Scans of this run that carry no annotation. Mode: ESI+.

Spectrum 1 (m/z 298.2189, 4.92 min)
130.072 1
158.060 1
159.068 23
160.074 4
168.081 2
169.088 1
172.076 20
173.084 6
175.063 1
183.065 2
184.077 34
185.086 18
186.092 6
187.099 1
198.091 4
199.094 1
296.200 2
298.219 100

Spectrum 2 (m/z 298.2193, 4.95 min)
158.061 2
159.068 23
160.073 3
168.082 4
169.086 1
170.071 1
172.077 15
173.082 3
183.067 1
184.077 31
185.084 21
186.090 8
187.094 1
198.093 6
199.100 1
200.105 2
296.203 1
298.217 100

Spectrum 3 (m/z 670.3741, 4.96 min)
85.028 39
129.055 50
147.069 26
153.131 34
169.047 30
171.136 34
185.015 46
203.019 30
245.038 26
263.052 34
275.115 46
278.932 25
315.108 100
317.128 34
333.117 29
381.262 92
503.246 72
527.315 47

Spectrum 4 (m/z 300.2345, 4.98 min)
159.070 20
160.071 2
168.082 2
172.078 14
173.081 3
184.077 18
185.083 10
186.092 4
187.096 1
198.089 2
298.218 54
300.234 100

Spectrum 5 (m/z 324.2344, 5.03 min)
119.018 10
146.042 9
158.060 11
159.067 45
170.061 18
172.075 35
173.080 16
184.077 26
185.087 23
186.097 9
190.030 12
198.092 54
199.101 19
200.107 19
211.092 22
214.131 11
242.153 16
324.233 100

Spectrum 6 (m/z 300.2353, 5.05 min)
146.060 1
159.069 25
160.073 2
168.081 2
172.077 15
173.082 3
184.076 13
185.083 8
186.090 3
198.092 2
228.141 1
298.218 25
300.234 100

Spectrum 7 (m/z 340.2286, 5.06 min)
158.060 9
159.072 13
160.081 10
168.087 7
172.076 16
175.066 7
183.068 7
184.075 10
185.082 15
188.069 8
196.072 10
198.095 10
199.094 7
201.091 6
212.107 7
224.109 6
238.118 11
340.227 100

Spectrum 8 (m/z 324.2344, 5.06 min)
81.068 5
118.068 6
155.077 5
156.063 7
159.069 25
160.075 9
172.076 52
173.078 15
182.096 6
183.073 8
184.072 22
185.080 34
186.090 22
198.094 37
199.097 31
200.104 6
213.106 7
324.232 100

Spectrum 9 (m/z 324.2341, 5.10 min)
159.067 21
160.076 14
170.085 4
172.076 74
173.086 8
183.068 8
184.075 37
185.083 15
186.093 7
196.076 7
198.091 62
199.096 15
200.107 6
210.091 5
212.106 4
214.120 4
225.116 9
324.232 100

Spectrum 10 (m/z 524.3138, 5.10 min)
85.023 21
111.116 19
135.119 21
153.123 45
154.126 15
171.137 21
191.042 15
198.119 19
211.133 81
229.131 15
263.107 26
288.043 14
295.183 17
299.127 14
329.153 15
357.188 100
380.253 16
381.268 71

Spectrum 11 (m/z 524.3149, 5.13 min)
135.117 11
153.127 29
158.994 10
163.043 10
183.000 14
189.009 10
211.134 34
245.114 12
282.274 10
313.123 10
315.983 10
331.153 12
357.184 54
381.260 100
397.230 16
409.176 13
415.244 12
434.248 16

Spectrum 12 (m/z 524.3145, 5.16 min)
153.127 37
158.995 18
169.045 17
171.135 27
187.056 12
203.021 24
211.130 100
227.094 13
245.106 21
263.037 22
263.111 20
305.129 14
317.124 24
355.217 16
357.192 60
381.262 75
415.222 17
433.245 13

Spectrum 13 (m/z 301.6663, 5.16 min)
116.983 19
159.069 53
160.079 20
169.088 20
171.049 19
172.077 46
174.057 16
175.061 100
176.071 18
186.060 47
187.089 17
188.069 47
189.069 19
200.116 17
243.068 35
245.110 31
263.109 20
286.189 17

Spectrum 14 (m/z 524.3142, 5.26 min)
85.029 14
153.125 39
169.047 14
171.138 28
187.060 21
203.029 17
211.129 71
245.028 14
245.100 13
263.051 12
264.114 12
305.122 36
313.132 19
357.191 63
381.263 100
382.261 13
415.235 21
433.251 19

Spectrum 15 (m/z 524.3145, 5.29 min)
85.027 18
153.126 43
169.050 11
171.139 37
177.017 14
185.017 13
203.027 12
211.130 74
245.028 21
245.106 21
263.113 26
305.125 31
313.132 11
357.189 74
381.260 100
391.165 18
415.238 15
433.252 21

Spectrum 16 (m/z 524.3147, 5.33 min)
85.029 16
87.047 12
135.119 12
153.128 32
171.138 18
191.027 11
203.094 14
211.130 45
227.093 12
245.104 35
263.117 27
287.117 16
305.126 24
331.140 19
357.190 71
381.262 100
409.175 18
433.246 13

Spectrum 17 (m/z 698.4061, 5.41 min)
85.028 38
153.125 26
171.133 27
173.006 26
187.059 21
199.173 23
221.038 22
239.083 23
245.033 29
263.042 25
315.108 91
409.291 100
503.226 26
520.215 24
531.290 25
537.220 30
555.353 52
565.255 23

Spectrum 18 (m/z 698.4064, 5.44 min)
153.123 26
171.067 26
171.140 14
199.170 13
245.038 17
263.045 21
287.027 11
305.123 13
315.106 68
317.129 16
323.133 11
333.121 22
409.191 11
409.295 100
410.285 12
503.240 30
555.347 21
557.209 11

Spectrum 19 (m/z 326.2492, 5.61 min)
159.066 13
160.074 5
169.080 5
172.077 13
179.069 5
183.069 6
184.076 35
185.085 19
198.095 5
203.028 6
203.090 8
221.104 8
235.100 8
245.108 7
253.105 7
271.125 7
289.131 10
326.247 100

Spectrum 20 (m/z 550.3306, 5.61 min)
112.971 7
129.057 9
135.000 7
171.141 11
174.022 7
177.006 9
185.014 9
191.951 8
211.136 22
229.146 8
243.066 7
305.129 9
306.124 7
317.125 11
357.189 100
383.192 8
407.276 45
409.176 18

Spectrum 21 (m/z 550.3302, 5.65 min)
85.032 16
98.974 18
116.987 18
140.982 23
153.122 14
171.133 25
177.011 17
179.143 18
211.133 64
253.105 17
263.116 25
271.130 18
305.135 29
317.124 18
357.191 100
407.278 78
408.298 23
465.256 14

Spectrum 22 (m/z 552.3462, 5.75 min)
153.128 20
158.999 24
181.160 24
194.218 18
211.132 51
239.164 36
269.119 20
305.122 32
333.160 20
340.323 24
343.194 24
357.189 70
385.214 54
407.278 19
409.184 51
409.293 100
437.197 20
443.255 27

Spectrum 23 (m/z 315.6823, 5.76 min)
158.052 22
159.064 26
163.059 20
170.092 20
174.055 32
175.061 100
176.068 34
177.062 20
178.072 19
186.057 75
188.075 34
198.999 20
202.062 22
203.093 25
233.045 22
240.934 31
288.107 28
296.345 20

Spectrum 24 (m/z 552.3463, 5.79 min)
153.132 24
163.151 17
171.136 16
181.162 18
191.030 18
211.128 66
221.036 20
239.167 15
245.111 16
268.169 18
273.139 25
281.137 18
313.106 16
315.143 17
357.190 61
409.294 100
411.208 21
461.278 24

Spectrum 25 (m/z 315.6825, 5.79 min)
113.962 17
135.000 16
135.111 18
146.060 17
153.004 15
161.006 17
162.051 20
172.068 15
175.063 81
185.081 15
187.087 15
188.070 100
189.080 43
231.123 18
264.113 16
273.145 34
305.333 15
313.879 16

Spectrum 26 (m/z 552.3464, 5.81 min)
98.977 19
135.112 20
153.129 28
177.005 32
181.159 52
199.171 27
203.019 18
211.132 80
221.030 21
239.160 26
263.046 27
305.124 34
357.188 66
359.173 21
385.215 58
409.294 100
443.271 38
550.629 30

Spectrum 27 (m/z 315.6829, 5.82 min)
90.947 14
96.977 14
131.067 15
132.054 16
146.058 33
150.039 17
158.975 13
174.041 14
174.996 18
175.063 100
176.068 35
186.052 26
188.066 81
189.079 31
197.080 18
200.075 17
214.122 14
247.098 19

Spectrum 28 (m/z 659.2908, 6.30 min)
188.059 6
227.205 5
231.123 7
247.088 6
267.147 5
268.127 5
269.099 6
313.349 4
349.147 5
419.238 6
429.321 5
533.587 4
553.244 7
575.395 4
581.258 5
656.577 5
657.386 4
659.288 100

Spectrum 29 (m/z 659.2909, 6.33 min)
142.980 5
182.997 6
215.167 6
217.088 7
287.189 9
296.148 9
308.124 5
326.113 6
351.211 8
376.843 6
391.147 8
406.944 5
476.136 6
521.800 5
555.299 6
567.092 7
582.260 10
659.284 100

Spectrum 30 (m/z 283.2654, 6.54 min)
81.068 33
85.100 29
93.071 30
97.104 46
104.049 43
107.060 27
120.066 72
122.104 28
123.071 37
135.119 27
149.123 45
175.059 100
176.071 31
183.064 33
186.052 69
192.056 29
226.096 86
266.124 39

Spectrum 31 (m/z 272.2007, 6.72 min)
131.067 5
133.980 8
145.045 5
159.067 8
160.073 10
172.076 13
173.081 9
175.060 10
184.074 38
185.081 22
186.053 10
187.054 15
188.076 8
198.083 11
200.071 7
201.082 9
270.183 37
272.199 100

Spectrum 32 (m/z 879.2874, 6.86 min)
116.053 16
117.059 3
128.149 3
172.117 24
173.123 5
174.109 2
208.083 3
286.040 8
368.929 2
471.107 100
472.109 29
473.101 50
474.105 10
475.120 3

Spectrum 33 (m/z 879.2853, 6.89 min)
116.050 6
172.117 20
173.118 2
286.033 5
288.037 3
471.105 100
472.107 16
473.101 34
474.103 5
475.107 3

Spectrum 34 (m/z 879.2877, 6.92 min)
116.052 6
172.115 29
173.117 2
286.037 6
471.104 100
472.106 23
473.102 43
474.110 6

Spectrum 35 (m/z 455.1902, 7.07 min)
142.127 6
175.015 6
181.053 7
283.238 8
286.045 9
295.248 6
300.187 5
301.148 6
325.963 8
336.285 7
354.215 6
411.340 7
413.277 11
415.344 10
424.422 7
453.369 6
453.504 8
455.190 100

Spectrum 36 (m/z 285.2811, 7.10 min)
118.067 3
132.039 4
146.057 12
159.070 3
160.069 3
172.076 3
174.049 7
175.062 26
184.076 6
186.055 100
187.057 17
188.071 17
198.092 4
200.070 3
201.075 7
202.089 11
216.103 3
240.150 4

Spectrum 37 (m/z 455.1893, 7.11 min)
107.048 7
189.012 9
201.163 5
226.044 5
232.044 5
246.977 10
258.037 5
301.148 11
302.143 6
353.244 5
403.185 5
413.268 10
414.254 7
416.384 5
437.228 6
452.432 6
453.002 5
455.189 100

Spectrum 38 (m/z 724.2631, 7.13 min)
253.105 3
279.116 5
288.194 6
333.039 6
359.043 8
400.089 5
415.109 3
433.123 8
446.311 3
627.176 4
667.201 11
668.200 8
669.204 12
683.231 100
684.236 25
685.234 45
686.234 16
702.252 5

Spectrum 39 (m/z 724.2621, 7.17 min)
271.069 4
279.102 4
333.037 6
359.045 5
399.077 5
415.104 8
433.115 6
479.053 3
627.178 4
667.197 11
668.205 6
669.196 4
683.232 100
684.235 35
685.232 30
686.230 9
721.350 4
722.364 3

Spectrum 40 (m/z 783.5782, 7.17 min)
99.084 4
278.165 4
301.139 6
305.188 4
309.232 4
314.198 14
321.307 4
358.318 4
391.279 16
392.291 13
393.297 96
394.297 26
409.287 4
413.266 100
414.266 28
471.086 4
486.315 5
493.354 5

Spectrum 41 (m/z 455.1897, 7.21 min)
170.999 8
181.019 5
195.990 6
211.036 6
262.211 6
295.742 7
301.136 12
302.152 8
307.151 6
354.047 4
368.341 5
399.266 5
413.268 20
414.267 4
437.335 6
452.352 6
453.316 13
455.187 100

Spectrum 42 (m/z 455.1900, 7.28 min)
120.056 7
131.045 6
171.008 5
181.071 4
195.089 4
226.044 5
258.037 6
260.027 7
411.146 4
411.315 4
413.316 5
415.293 5
452.413 4
455.186 100

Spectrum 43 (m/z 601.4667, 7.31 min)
159.111 6
260.163 52
261.170 13
286.174 6
288.194 5
298.224 5
300.154 5
316.244 5
326.147 6
473.192 6
551.341 5
558.398 4
597.326 5
598.402 5
598.560 5
599.510 5
601.465 100

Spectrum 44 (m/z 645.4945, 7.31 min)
131.162 8
162.994 10
234.156 8
238.093 7
240.045 8
243.215 8
259.154 7
260.169 17
272.176 10
292.692 9
309.277 9
388.275 7
397.218 10
471.122 12
472.111 7
473.105 8
560.086 13
645.494 100

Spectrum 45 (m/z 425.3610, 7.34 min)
91.057 3
188.023 2
201.019 4
226.946 3
258.037 3
343.123 3
345.299 2
381.285 3
408.321 3
422.363 2
423.202 2
425.359 100

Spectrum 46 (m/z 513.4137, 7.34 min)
116.061 3
149.134 3
172.112 10
186.053 3
228.128 3
247.148 3
260.161 2
286.035 3
288.032 2
298.070 2
326.147 2
471.107 3
475.121 2
492.350 2
497.412 2
510.286 2
511.383 4
513.409 100

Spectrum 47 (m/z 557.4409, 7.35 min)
88.113 11
130.157 11
138.084 10
151.149 9
159.063 8
201.163 9
260.161 6
261.272 8
272.160 6
275.039 8
286.174 9
287.221 6
360.203 9
410.165 9
493.454 6
555.389 7
555.554 6
557.440 100

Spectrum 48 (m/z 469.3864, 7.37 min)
116.049 5
147.125 3
156.134 3
172.116 40
173.115 5
175.024 3
202.023 2
266.100 2
268.127 2
270.239 3
271.068 2
286.045 4
288.032 2
328.315 2
370.141 2
397.345 3
466.391 2
469.385 100

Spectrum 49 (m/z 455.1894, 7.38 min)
118.976 3
130.164 3
198.182 2
276.086 3
281.108 3
286.164 3
299.194 3
452.527 4
452.812 4
453.332 3
453.372 4
455.186 100

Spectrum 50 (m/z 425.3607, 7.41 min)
107.088 7
188.163 6
204.103 5
224.050 4
225.737 7
253.125 7
258.037 6
261.169 7
287.999 7
326.251 5
349.278 6
351.234 7
365.240 11
378.366 6
391.257 6
407.295 10
423.322 100
425.357 32

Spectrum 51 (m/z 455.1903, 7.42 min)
107.088 4
130.156 3
138.128 5
142.127 3
163.002 4
181.019 4
199.161 5
229.034 3
283.259 4
284.269 4
320.006 3
344.257 3
357.847 3
366.252 3
370.301 3
422.297 3
453.352 14
455.187 100

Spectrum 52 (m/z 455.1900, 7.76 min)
182.118 3
228.195 4
253.186 3
328.210 3
331.138 4
411.172 3
415.162 3
439.389 4
453.178 3
453.402 4
455.190 100

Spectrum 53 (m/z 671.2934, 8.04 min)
155.060 44
229.912 51
277.134 51
309.119 36
310.353 35
398.080 44
427.367 40
439.188 56
507.410 49
566.953 35
629.371 100
630.376 96
631.388 56
644.227 55
668.571 33
669.432 75

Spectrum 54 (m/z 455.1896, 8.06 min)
140.143 5
172.107 4
174.939 4
239.088 4
258.036 5
396.378 5
440.377 4
452.696 2
453.149 3
453.353 4
455.188 100

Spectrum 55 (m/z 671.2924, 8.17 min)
95.084 8
139.044 10
217.107 9
233.990 7
287.188 7
543.243 7
600.538 7
671.291 100

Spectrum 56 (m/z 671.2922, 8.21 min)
88.119 8
171.017 12
197.125 8
255.230 7
283.304 7
311.310 9
312.290 8
332.162 10
335.201 7
347.804 11
441.237 8
473.193 10
495.269 11
558.369 20
630.362 8
633.326 7
633.487 7
671.290 100

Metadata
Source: Pseudomonas aeruginosa
Acquired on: microTOF LC
Extract: ethyl acetate/methanol
Strain: PA14
Genotype: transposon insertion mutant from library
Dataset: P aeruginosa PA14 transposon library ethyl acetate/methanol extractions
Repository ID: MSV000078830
